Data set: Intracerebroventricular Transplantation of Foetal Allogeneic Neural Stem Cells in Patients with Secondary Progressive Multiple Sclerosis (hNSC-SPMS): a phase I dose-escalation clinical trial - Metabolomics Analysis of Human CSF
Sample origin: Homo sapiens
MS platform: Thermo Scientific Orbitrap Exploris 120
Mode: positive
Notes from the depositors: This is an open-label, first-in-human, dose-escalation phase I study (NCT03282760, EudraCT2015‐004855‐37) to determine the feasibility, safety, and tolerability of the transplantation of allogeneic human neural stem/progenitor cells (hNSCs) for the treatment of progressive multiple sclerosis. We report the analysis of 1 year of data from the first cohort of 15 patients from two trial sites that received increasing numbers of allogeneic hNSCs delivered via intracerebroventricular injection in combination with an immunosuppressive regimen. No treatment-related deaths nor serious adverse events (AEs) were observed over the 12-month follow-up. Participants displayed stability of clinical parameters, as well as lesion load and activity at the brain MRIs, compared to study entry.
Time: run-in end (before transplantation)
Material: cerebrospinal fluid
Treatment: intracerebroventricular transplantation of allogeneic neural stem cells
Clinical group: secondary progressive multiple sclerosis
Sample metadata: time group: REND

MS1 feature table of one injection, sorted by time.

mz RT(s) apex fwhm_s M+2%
166.097 177 4.7e4 3 -
466.128 177 4.3e4 4 -
487.361 177 4.0e4 2 -
359.316 177 4.0e4 2 -
153.139 177 3.7e4 1 -
271.227 177 3.5e4 2 -
131.534 177 3.4e4 4 -
145.986 177 2.2e5 19 -
121.966 177 1.9e5 5 -
876.268 177 1.6e5 3 -
123.964 177 1.0e5 16 -
103.955 177 9.1e4 2 -
112.018 177 7.1e4 12 -
357.067 177 6.5e4 2 -
924.196 177 4.4e4 2 -
877.189 177 3.1e5 3 62
582.208 177 1.8e5 5 25
147.984 177 1.0e5 19 -
383.204 177 4.5e4 22 -
541.893 177 4.3e4 7 -
581.114 177 3.9e4 5 -
338.342 177 3.8e4 3 -
75.100 177 3.8e4 6 -
113.071 177 6.3e5 1 -
124.087 177 5.3e5 1 -
83.060 177 4.8e5 1 -
878.285 177 2.2e5 3 -
87.092 177 2.0e5 1 -
101.071 177 9.6e4 1 -
101.108 177 5.7e4 2 -
141.102 177 5.7e4 7 -
920.152 177 5.0e4 6 -
125.071 177 4.8e4 2 -
82.053 177 4.3e4 6 -
110.522 177 4.2e4 2 -
127.087 177 3.8e4 7 -
913.198 178 9.2e4 5 -
154.990 178 7.9e4 22 -
923.195 178 5.9e4 3 -
118.123 178 3.5e4 7 -
917.153 178 1.2e5 6 -
488.109 178 1.1e5 11 -
782.189 178 1.0e5 6 41
841.158 178 9.2e4 2 -
376.319 178 6.3e4 4 -
213.142 178 5.8e4 16 -
633.455 178 5.0e4 2 -
511.128 178 3.6e4 1 -
482.154 178 3.6e4 7 -
480.157 178 1.8e5 7 -
845.114 178 1.3e5 2 51
404.236 178 9.5e4 17 -
840.158 178 9.5e4 2 -
676.865 178 9.1e4 7 -
179.093 178 4.7e4 7 -
788.617 178 4.4e4 4 -
304.894 178 4.4e4 8 -
116.144 178 4.3e4 8 -
90.091 178 3.5e4 4 -
619.099 178 5.3e5 1 26
871.181 178 4.0e5 4 64
216.923 178 3.6e5 10 -
540.890 178 3.5e5 7 -
247.167 178 3.2e5 22 -
614.143 178 3.1e5 1 36
488.873 178 1.7e5 9 -
352.898 178 1.6e5 9 -
912.198 178 1.4e5 5 -
744.852 178 1.1e5 7 -
158.096 178 1.1e5 19 -
103.956 178 9.9e4 18 -
776.233 178 8.7e4 2 57
914.197 178 8.5e4 5 32
597.117 178 7.4e4 1 -
184.986 178 6.8e4 6 -
329.160 178 6.1e4 8 -
229.141 178 5.6e4 19 -
105.954 178 5.6e4 5 -
598.117 178 5.0e4 1 -
864.267 178 3.7e4 3 -
781.188 179 1.3e5 6 -
589.429 179 1.3e5 2 -
687.167 179 9.3e4 1 38
88.112 179 8.4e4 8 -
584.474 179 8.2e4 2 -
490.869 179 5.6e4 8 -
174.128 179 1.3e5 22 -
335.256 179 1.2e5 1 -
112.112 179 4.1e4 7 -
948.815 179 3.5e4 7 -
974.814 179 3.4e4 5 -
489.106 179 3.3e4 7 -
102.128 180 2.6e5 22 -
429.089 180 2.2e5 2 20
540.447 180 1.4e5 2 -
284.910 180 4.8e4 5 -
165.113 180 4.2e4 5 -
598.848 180 3.5e4 7 -
545.403 180 2.2e5 3 -
447.099 180 1.5e5 2 27
